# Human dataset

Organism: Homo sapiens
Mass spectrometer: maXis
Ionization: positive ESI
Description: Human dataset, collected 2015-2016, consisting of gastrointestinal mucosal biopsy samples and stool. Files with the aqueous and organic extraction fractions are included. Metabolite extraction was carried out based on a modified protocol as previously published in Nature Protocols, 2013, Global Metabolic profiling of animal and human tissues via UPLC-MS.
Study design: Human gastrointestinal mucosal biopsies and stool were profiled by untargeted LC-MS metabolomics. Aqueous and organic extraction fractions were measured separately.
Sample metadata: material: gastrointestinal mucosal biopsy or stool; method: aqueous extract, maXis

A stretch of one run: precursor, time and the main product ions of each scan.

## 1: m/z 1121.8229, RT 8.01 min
110.0705 32
120.0818 100
129.1011 31
133.0589 27
136.0759 71
138.0580 25
183.1474 34
187.0633 25
201.0721 26
204.0861 33
242.1494 31
258.1541 29
314.1158 29
315.1226 34
326.1749 27
366.1342 29
794.4050 33
907.4877 26

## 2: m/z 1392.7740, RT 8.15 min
120.0810 41
126.0543 23
127.0397 16
129.1013 16
138.0544 100
168.0650 38
169.0686 19
177.0991 16
186.0782 25
204.0858 63
205.0879 15
218.0817 14
272.1241 14
284.1218 22
785.4102 16
829.8120 14
951.9289 15
1392.7732 16

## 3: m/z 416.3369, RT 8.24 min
112.9884 9
130.9988 10
133.0647 21
137.1330 11
144.1026 27
145.0511 15
149.1331 11
164.0390 11
174.0604 9
208.9446 9
219.2103 13
269.1713 10
280.2992 20
294.9617 11
331.2124 10
339.2530 10
352.9778 9
416.3334 100

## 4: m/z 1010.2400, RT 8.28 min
120.0806 52
129.1025 83
136.0759 100
138.0571 37
143.0820 30
155.0812 29
183.1495 52
185.1289 29
187.0716 55
197.1282 32
216.0951 31
223.1518 31
244.0943 42
286.1378 37
316.1396 42
326.1764 48
399.2036 29
716.4405 36

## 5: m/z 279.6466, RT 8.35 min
97.9679 25
104.1061 26
112.9920 17
118.9227 32
124.9990 67
128.9849 14
131.0029 14
136.9317 39
139.0334 16
154.9418 22
162.9485 42
166.0602 14
172.9545 13
180.9528 18
181.0241 26
184.0733 100
198.9691 24
240.0965 27

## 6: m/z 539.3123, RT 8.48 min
104.1077 37
133.1003 3
146.9817 26
184.0730 12
189.1627 3
212.0506 4
240.0984 3
337.2076 6
337.2724 21
338.2728 4
359.2504 5
439.2181 6
455.1837 4
473.1972 4
483.2463 100
484.2480 14
502.3258 5
503.3318 4

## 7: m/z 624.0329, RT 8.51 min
289.9424 1
331.9523 2
351.9586 2
393.9686 4
413.9756 2
415.9712 2
455.9870 2
475.9922 3
477.9888 6
540.0054 13
541.0084 2
558.0156 3
622.0292 100
624.0333 3

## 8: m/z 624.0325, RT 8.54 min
289.9430 1
331.9529 1
351.9586 2
393.9696 2
413.9764 2
415.9714 2
455.9885 2
457.9808 1
475.9928 3
477.9878 6
540.0043 13
541.0083 2
558.0156 4
622.0289 100
624.0321 2

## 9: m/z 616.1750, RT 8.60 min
131.9902 15
287.9237 11
313.2303 12
343.9574 11
352.1836 13
357.0727 12
361.1971 12
383.0112 13
389.1195 13
450.2084 11
455.9937 11
471.3234 13
488.1588 12
546.2615 15
557.1629 39
558.1654 21
559.1733 14
616.1749 100

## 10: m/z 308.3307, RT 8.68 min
95.0901 14
104.1054 41
112.9904 53
136.9328 27
139.0263 20
154.9414 24
158.0382 18
162.9499 14
163.0146 14
174.9532 14
180.9583 20
184.0724 100
192.9582 28
195.1666 14
198.9687 15
199.9326 13
210.9681 29
258.0181 18

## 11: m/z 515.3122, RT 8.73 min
104.1072 39
146.9819 26
162.9481 4
176.9911 6
184.0730 4
198.9650 2
313.2737 23
314.2744 4
359.1833 3
415.2220 4
433.2044 2
437.1895 3
449.1966 3
459.2468 100
460.2490 12
478.3254 6
485.7769 2
515.3094 2

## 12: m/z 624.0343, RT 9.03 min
289.9432 1
331.9525 2
351.9586 2
393.9698 3
413.9756 2
415.9715 2
455.9879 2
457.9803 1
475.9924 4
477.9879 5
540.0051 13
541.0079 2
558.0148 5
622.0295 100
624.0336 3

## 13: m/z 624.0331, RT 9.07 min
289.9407 1
331.9534 2
351.9603 1
393.9704 3
413.9773 2
415.9714 2
455.9863 3
457.9834 1
475.9922 3
477.9881 4
540.0056 13
541.0064 2
558.0151 4
622.0293 100
624.0341 2

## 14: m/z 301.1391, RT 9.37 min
118.9206 23
119.0838 16
121.0134 54
136.9305 100
137.0055 34
153.0041 41
154.9418 62
171.0132 18
172.9475 17
190.9739 12
192.9559 19
203.0898 22
203.1637 13
210.9700 26
221.0967 16
228.9805 29
237.0984 18
299.3526 21

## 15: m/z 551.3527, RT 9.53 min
104.1099 8
155.0124 9
162.0439 10
184.0731 65
185.0840 8
241.9712 8
246.1323 9
271.1197 9
311.1581 8
332.8525 8
343.2977 8
367.3209 13
407.9432 11
410.0658 10
447.2777 8
461.2570 10
549.3506 9
551.3526 100

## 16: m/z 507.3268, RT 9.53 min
85.0027 8
119.0773 7
123.1217 9
142.0613 8
154.0530 8
167.9803 8
184.8865 8
191.9861 7
205.0494 7
233.1330 11
336.3282 10
366.8315 8
367.3196 21
368.3227 12
381.1888 13
416.7667 8
439.1530 8
507.3257 100

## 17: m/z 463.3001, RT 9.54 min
111.0424 7
139.0051 7
142.0565 7
182.0380 7
191.1084 7
194.0212 8
210.0348 8
227.1353 7
269.2801 7
292.0770 8
294.3143 15
294.3575 7
307.2050 8
312.3220 9
377.1942 11
436.3437 7
446.2944 9
463.3009 100

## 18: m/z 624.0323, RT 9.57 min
274.9306 1
289.9417 1
331.9526 2
351.9587 2
393.9702 3
413.9758 2
415.9720 2
455.9861 3
475.9920 3
477.9871 6
540.0046 13
541.0087 2
558.0158 4
622.0288 100
624.0344 3

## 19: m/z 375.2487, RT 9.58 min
94.9157 9
119.0361 10
132.0976 10
135.9311 10
144.0130 15
146.0550 10
152.8931 10
165.9564 10
219.8640 11
229.0717 12
268.8725 9
281.9078 9
295.1899 9
306.7697 12
307.1725 10
315.1540 9
373.1746 10
375.2494 100

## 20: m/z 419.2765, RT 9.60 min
101.9671 9
115.0024 10
120.0837 8
123.1170 8
139.0473 9
158.0358 8
253.0345 8
279.0982 9
292.8148 9
293.1473 18
298.8078 10
327.2158 8
337.1968 11
339.1853 8
353.8670 9
359.0422 8
417.2418 9
419.2738 100

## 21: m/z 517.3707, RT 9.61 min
104.1072 8
160.9729 9
179.8989 8
184.0731 14
186.9872 8
217.0964 10
218.8425 10
244.8865 8
245.7583 9
253.8003 9
273.9747 9
298.0386 9
359.7733 9
374.1546 9
391.2634 8
428.7538 9
457.1477 9
517.3705 100

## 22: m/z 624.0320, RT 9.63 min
331.9535 2
351.9580 1
393.9701 3
413.9747 2
415.9711 2
455.9873 2
475.9914 4
477.9875 5
540.0048 13
541.0072 2
558.0157 4
622.0292 100
624.0333 3

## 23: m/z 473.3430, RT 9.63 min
127.0028 7
150.0262 7
152.0636 9
183.7747 7
190.9163 8
195.0749 9
227.2104 7
245.9609 7
263.1023 6
271.8829 7
295.3167 6
296.3356 7
317.0060 8
348.7258 6
357.8718 7
453.2588 8
470.3574 7
473.3432 100

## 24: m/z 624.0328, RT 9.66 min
289.9440 1
331.9525 2
351.9599 1
353.9540 1
393.9696 3
413.9771 2
415.9719 2
455.9875 2
475.9926 3
477.9893 5
540.0047 12
541.0062 2
558.0140 4
622.0290 100
624.0319 2

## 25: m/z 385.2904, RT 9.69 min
121.1031 8
133.9316 8
156.9830 7
167.9958 9
172.9475 8
188.0733 9
190.1397 7
191.0591 7
198.0680 7
240.9181 7
263.1990 7
297.8258 9
304.7747 7
305.1010 10
323.0974 11
339.2239 12
357.2220 8
385.2917 100

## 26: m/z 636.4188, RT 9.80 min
125.0036 9
157.0876 9
184.0715 100
185.0761 9
210.1212 10
283.2779 10
301.1418 10
321.2384 10
341.2996 12
357.2295 11
373.2303 11
391.1060 10
415.3679 9
469.1465 11
486.4429 10
545.3558 9
554.7916 10
587.5577 10

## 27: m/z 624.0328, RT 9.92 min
331.9528 2
351.9593 2
393.9704 3
413.9772 3
415.9709 2
455.9868 3
457.9832 1
475.9921 3
477.9873 5
540.0049 11
541.0057 2
558.0145 4
622.0290 100
624.0325 3

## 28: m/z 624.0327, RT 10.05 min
289.9414 2
329.9562 1
331.9539 2
351.9587 1
393.9702 4
413.9771 2
415.9705 2
455.9857 3
475.9926 4
477.9882 6
540.0057 13
541.0077 2
558.0151 5
622.0292 100
624.0333 3

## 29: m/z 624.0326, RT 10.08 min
289.9426 1
331.9529 2
351.9602 2
393.9703 3
413.9762 2
415.9708 2
455.9865 3
457.9811 1
475.9906 3
477.9875 5
540.0051 14
541.0082 2
558.0132 4
622.0291 100
624.0330 3

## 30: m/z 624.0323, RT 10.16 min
331.9521 2
351.9586 1
393.9704 3
413.9752 2
415.9706 2
455.9859 3
475.9921 3
477.9881 5
540.0056 12
541.0078 2
558.0161 4
622.0288 100
624.0319 3

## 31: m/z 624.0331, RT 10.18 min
269.9358 1
331.9534 2
351.9604 1
393.9702 5
413.9758 3
415.9708 2
455.9863 4
475.9913 3
477.9884 6
540.0058 13
541.0050 2
558.0146 4
622.0289 100
624.0325 2

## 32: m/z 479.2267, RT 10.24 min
149.0270 6
160.9047 6
161.9781 5
162.9966 5
202.9795 6
203.0390 7
214.0144 5
218.9190 6
219.1070 6
221.0621 8
247.2342 5
266.0247 5
305.3716 7
313.1245 5
314.0256 7
360.8672 6
366.7437 6
479.2263 100

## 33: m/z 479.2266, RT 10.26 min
121.1008 4
143.9486 4
147.0560 5
148.9640 4
162.1274 5
170.9430 4
177.0150 5
211.0269 4
213.0182 4
234.9239 4
271.0378 4
289.0005 4
305.1147 4
346.1541 4
366.3632 4
371.7973 5
433.7689 4
479.2265 100

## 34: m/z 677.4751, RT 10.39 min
104.1078 7
135.0796 7
139.0146 8
143.1175 8
155.0137 8
173.0991 7
184.0740 78
234.1660 8
310.1595 9
311.8667 8
357.1499 7
415.8379 8
457.2664 7
482.9768 7
486.7542 7
514.0759 7
528.0096 10
677.4809 100

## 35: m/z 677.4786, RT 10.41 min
120.0854 11
170.0943 8
179.9895 8
181.1032 8
184.0733 59
185.0791 12
232.0598 9
277.0595 8
310.1946 9
326.8993 8
341.1722 18
354.3382 8
359.1588 9
381.2586 10
473.9550 9
501.5786 8
618.2253 9
677.4767 100

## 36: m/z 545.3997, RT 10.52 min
128.0622 11
163.0042 10
169.0123 10
184.0737 8
214.8379 9
309.2778 8
335.1991 8
349.1523 9
367.1625 8
368.0025 8
369.9712 8
371.2301 10
396.0389 8
439.8758 8
464.7178 8
491.7971 8
497.9479 11
545.4006 100

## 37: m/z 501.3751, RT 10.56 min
164.8008 8
169.0045 11
176.9938 7
191.0149 7
202.9058 6
219.0981 7
226.1656 8
252.8730 9
256.8969 8
315.1466 7
316.1496 9
324.1626 7
362.8938 6
367.2576 7
378.4148 7
433.1892 7
452.7632 7
501.3750 100

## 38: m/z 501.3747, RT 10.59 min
64.9562 13
133.0656 9
135.9287 9
158.9565 12
161.0080 10
177.1657 13
181.0202 9
205.1972 9
247.0748 10
281.0772 11
306.8148 9
321.0494 11
322.9648 11
344.9457 12
378.7087 9
414.7560 11
472.2943 9
501.3733 100

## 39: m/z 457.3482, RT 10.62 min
133.9752 6
169.0278 8
173.0176 6
182.0593 6
212.0415 6
234.9147 6
235.0945 6
260.0255 6
273.2215 6
290.0184 6
309.8934 6
321.2418 6
332.7943 6
351.8056 6
375.7191 6
410.8709 6
451.8459 6
457.3490 100

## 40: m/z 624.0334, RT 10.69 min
331.9529 2
351.9598 2
393.9688 4
413.9761 2
415.9719 2
455.9864 3
457.9839 1
475.9915 3
477.9875 7
540.0049 14
541.0063 2
558.0148 4
622.0291 100
624.0324 2

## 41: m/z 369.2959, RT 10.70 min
116.0535 9
124.0830 11
130.9996 9
132.9602 10
143.0034 9
144.0082 10
155.0884 9
159.0292 17
167.1081 12
169.0331 13
178.1408 9
198.9641 9
268.3056 10
269.7924 9
274.8241 10
314.1631 10
327.1904 9
369.2969 100

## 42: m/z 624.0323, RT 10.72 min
289.9425 1
331.9525 2
351.9605 2
393.9706 3
413.9757 2
415.9698 2
455.9850 3
475.9933 3
477.9888 6
540.0045 12
541.0067 2
558.0142 4
622.0288 100
624.0301 3

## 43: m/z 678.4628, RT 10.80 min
91.0536 6
129.0968 7
152.0585 6
155.1107 10
184.0710 100
351.2517 16
352.2448 6
352.7720 6
353.2613 6
359.1624 6
386.8250 10
449.1965 6
461.1255 7
489.3054 6
495.4012 7
500.8709 8
524.7579 7
641.3905 6

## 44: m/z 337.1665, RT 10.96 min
131.0008 39
140.9877 55
142.9796 41
142.9977 70
153.0204 39
154.9995 53
165.0211 48
169.0178 39
170.9950 100
174.9880 64
176.9866 64
184.9857 48
185.0108 45
187.0031 35
189.0052 70
197.0114 41
198.9994 57
199.0244 61

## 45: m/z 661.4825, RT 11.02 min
161.9832 6
168.1221 8
173.9947 7
201.0472 7
245.0887 6
264.2642 6
270.1191 7
273.1921 6
291.1504 6
312.1266 7
319.1889 8
334.1693 8
339.1596 13
351.1909 9
358.1913 6
389.7000 7
436.7632 6
661.4819 100

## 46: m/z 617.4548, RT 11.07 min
186.9599 11
269.9349 17
287.9428 10
329.9539 11
333.9554 12
337.1582 11
353.9557 13
371.9665 10
373.9562 12
393.9706 31
413.9705 13
415.9714 24
455.9836 16
475.9937 18
477.9880 40
540.0046 76
558.0160 17
617.4583 100

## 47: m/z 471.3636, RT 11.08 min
107.0900 7
113.0010 10
152.0610 7
162.9231 7
210.1442 8
225.0998 7
251.0478 12
298.8213 8
337.2074 9
342.1826 10
359.2115 8
361.1958 8
363.2160 8
393.2079 8
419.2375 9
441.2375 8
457.2622 7
471.3650 100

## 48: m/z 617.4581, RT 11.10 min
290.0050 5
290.9129 5
309.9530 5
331.9540 6
351.9542 7
353.9500 5
391.9767 6
393.9682 14
413.9727 5
415.9666 7
455.9832 22
475.9906 11
477.9856 21
519.9918 5
540.0057 37
540.0674 6
558.0113 17
617.4554 100

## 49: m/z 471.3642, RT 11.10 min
102.0915 10
109.1008 8
133.1069 8
200.9485 8
229.1198 7
238.0878 8
251.0440 15
285.0906 9
300.9451 8
307.1030 16
319.2002 8
339.1705 7
342.0649 8
355.1430 8
363.1705 15
363.2043 8
389.7940 7
471.3622 100

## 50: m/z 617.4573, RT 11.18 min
125.9899 22
167.0372 10
247.9334 11
289.9446 10
311.9498 10
329.9592 16
331.9529 14
351.9645 27
393.9684 24
413.9729 24
415.9677 14
455.9880 17
475.9885 10
477.9853 28
540.0049 100
558.0127 21
602.0130 12
617.4574 50

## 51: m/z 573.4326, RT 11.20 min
135.1188 5
160.9753 6
182.0272 5
215.0159 4
285.1711 4
313.9235 4
333.0301 4
336.1388 6
344.9975 4
373.9659 6
427.4949 5
433.6819 4
452.7464 5
495.6706 5
519.0588 6
522.6744 4
540.0026 4
573.4296 100

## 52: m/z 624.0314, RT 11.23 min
331.9537 2
351.9584 1
393.9701 3
413.9760 2
415.9699 3
455.9859 3
475.9928 4
477.9878 5
540.0051 13
541.0075 2
558.0150 4
622.0291 100
624.0316 2

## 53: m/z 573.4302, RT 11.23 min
173.1304 3
182.9723 4
193.1251 4
201.0160 4
253.1449 4
301.2140 3
307.0968 4
319.1944 6
335.1627 3
339.7306 4
357.3225 3
404.7454 4
405.0693 4
426.7923 4
438.3137 4
504.1324 4
571.3987 5
573.4318 100

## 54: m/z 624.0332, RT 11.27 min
311.9467 1
331.9519 2
393.9699 3
413.9766 2
415.9710 2
455.9871 3
475.9909 3
477.9869 5
540.0049 12
541.0079 1
558.0151 3
622.0289 100
624.0318 2

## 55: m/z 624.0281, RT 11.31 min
289.9402 1
331.9504 2
351.9551 1
393.9676 3
413.9727 2
415.9697 2
455.9830 3
475.9890 3
477.9854 5
540.0012 12
541.0034 1
558.0118 4
622.0248 100
624.0287 3

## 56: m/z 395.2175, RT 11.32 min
116.9746 36
130.9990 51
156.9781 40
158.9930 88
160.9874 35
167.0334 43
170.9943 98
173.0066 100
174.9885 63
181.0491 60
184.9836 77
185.0084 66
187.0226 42
189.0046 62
190.9999 36
199.0242 36
313.1607 45
331.1732 45

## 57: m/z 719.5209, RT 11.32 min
110.0612 5
120.0828 5
160.0751 5
167.1006 5
169.0990 5
184.0712 31
194.1167 5
228.1594 5
301.2017 5
313.1259 5
361.1555 5
387.9215 5
421.0802 5
435.8133 5
500.2003 6
676.2935 5
716.4675 5
719.5202 100

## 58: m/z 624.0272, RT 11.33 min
287.9460 1
289.9402 1
331.9519 2
351.9573 1
393.9684 3
413.9737 2
415.9688 2
455.9838 3
457.9797 1
475.9888 3
477.9839 6
540.0013 15
541.0039 2
558.0114 4
622.0250 100
624.0281 3

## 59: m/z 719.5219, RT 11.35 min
120.0807 4
126.0539 5
136.0693 4
138.0566 4
159.0876 6
173.0849 4
181.1047 4
184.0704 16
229.1093 4
243.1584 6
306.0126 4
353.2179 4
372.8688 4
444.2027 4
554.3572 5
561.8235 4
623.8981 4
719.5195 100

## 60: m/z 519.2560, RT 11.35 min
55.0396 10
157.9896 12
201.0402 12
204.9483 11
224.9433 13
262.9070 11
267.1980 12
312.0612 12
349.2431 10
377.0179 10
396.1235 10
413.1218 16
466.3790 13
486.1503 11
516.4006 13
517.2635 13
517.3632 10
519.2564 100

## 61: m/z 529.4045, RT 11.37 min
64.0765 4
101.0738 4
170.0087 5
171.9946 3
177.1273 4
184.9270 4
235.1373 5
274.9229 3
277.0694 4
287.1348 4
307.1248 4
311.1369 4
313.1985 4
315.1670 6
330.2067 4
476.9629 4
478.3470 6
529.4059 100

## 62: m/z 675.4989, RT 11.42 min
102.0031 3
136.0770 3
155.0041 2
171.1379 3
192.0905 2
222.1243 3
234.1566 2
266.0992 3
281.0572 3
372.9516 2
382.9562 3
384.7789 3
389.2132 3
485.9779 3
507.7942 3
565.3896 3
640.0518 2
675.4980 100

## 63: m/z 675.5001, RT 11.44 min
142.1228 3
144.0678 3
232.0717 3
281.1772 3
319.1886 3
338.8227 3
340.1558 3
357.9165 3
366.1501 3
378.8790 3
416.2147 3
508.0721 3
533.0456 3
573.3248 3
593.4454 3
608.9536 3
672.5278 3
675.5001 100

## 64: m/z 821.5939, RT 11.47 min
120.0841 9
129.0992 29
159.0952 14
210.1356 10
243.0236 9
300.1492 10
315.1399 9
337.2733 9
362.1599 10
469.2071 9
474.1541 10
492.3838 10
622.6567 9
633.5666 11
637.9119 10
758.4158 9
793.3901 9
821.5959 100

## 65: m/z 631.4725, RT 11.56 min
129.1018 4
149.0269 4
177.0307 4
257.2474 5
266.0927 4
277.2511 4
279.1210 4
327.2253 6
332.2468 5
333.2257 5
336.1759 13
350.1929 4
354.1982 6
355.1900 6
562.2272 4
629.2542 7
629.4698 5
631.4727 100

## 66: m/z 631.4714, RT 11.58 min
110.0704 5
111.0779 3
121.0986 3
170.0345 3
238.0643 6
286.1520 3
301.1346 4
303.1663 3
315.8493 3
334.1506 3
336.1764 6
337.1929 3
340.2364 3
342.3148 3
367.1877 4
522.3243 3
611.7181 3
631.4711 100

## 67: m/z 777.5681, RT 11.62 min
138.0551 5
145.1003 5
184.0713 6
185.0783 8
211.1307 5
243.1412 5
247.1278 5
344.1339 5
350.1558 5
378.1364 5
378.2523 5
384.1747 5
389.1885 5
391.2590 5
396.2802 5
423.3375 5
557.7070 5
777.5665 100

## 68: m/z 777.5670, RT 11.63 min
129.1035 7
149.0706 5
150.0697 5
157.1003 4
184.0692 15
185.0843 4
220.1084 4
226.1517 5
257.1390 7
274.0894 4
351.1446 4
364.2354 4
387.2857 6
453.1819 4
629.8439 5
648.3455 5
722.4008 5
777.5669 100

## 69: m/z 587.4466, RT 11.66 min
95.0860 6
190.0682 6
197.0954 7
199.1265 5
214.1131 7
216.0738 7
227.1164 9
253.1322 7
271.1423 12
286.1276 7
287.2592 6
299.1382 100
299.2094 6
300.1417 40
301.1449 8
328.2372 5
558.0169 7
587.4490 86

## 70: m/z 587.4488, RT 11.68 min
65.0171 3
114.1384 3
154.1219 3
211.0820 3
213.1022 3
239.1193 3
253.1417 3
257.1401 3
272.1496 3
286.1356 4
299.1395 61
300.1436 21
305.7919 3
311.2209 3
449.8621 3
558.0130 5
558.9940 3
587.4473 100

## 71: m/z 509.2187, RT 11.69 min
174.9976 9
191.0039 9
191.1138 11
206.0837 9
228.9031 9
230.8862 9
279.9486 10
285.9805 10
309.0121 10
329.7841 11
359.7275 11
364.7250 9
421.1267 10
425.1020 9
447.1217 9
452.7674 8
507.3356 9
509.2184 100

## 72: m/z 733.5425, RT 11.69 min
110.0717 7
124.9992 6
149.1435 5
158.9665 5
183.8095 4
184.0729 97
185.0750 10
186.0856 5
216.1131 5
237.8086 4
420.2431 5
423.8120 5
439.2589 5
520.2729 5
589.5524 5
596.2716 5
691.3491 5
733.5419 100

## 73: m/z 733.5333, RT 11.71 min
44.9430 4
100.9427 4
103.0505 3
124.0791 5
171.1956 4
182.8706 5
184.0712 98
185.0651 5
196.0451 4
210.1213 4
339.2888 8
358.2017 3
386.8669 3
407.2436 3
408.2350 4
424.2080 4
551.5024 4
733.5336 100

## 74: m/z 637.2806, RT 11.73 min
147.1111 6
189.1556 6
239.0334 8
260.9840 5
283.0970 5
295.0972 5
337.0094 38
375.9347 5
393.0710 25
394.0731 12
469.1001 11
470.1054 5
525.1586 43
526.1613 13
581.2203 100
582.2252 29
583.2210 12
637.2814 31
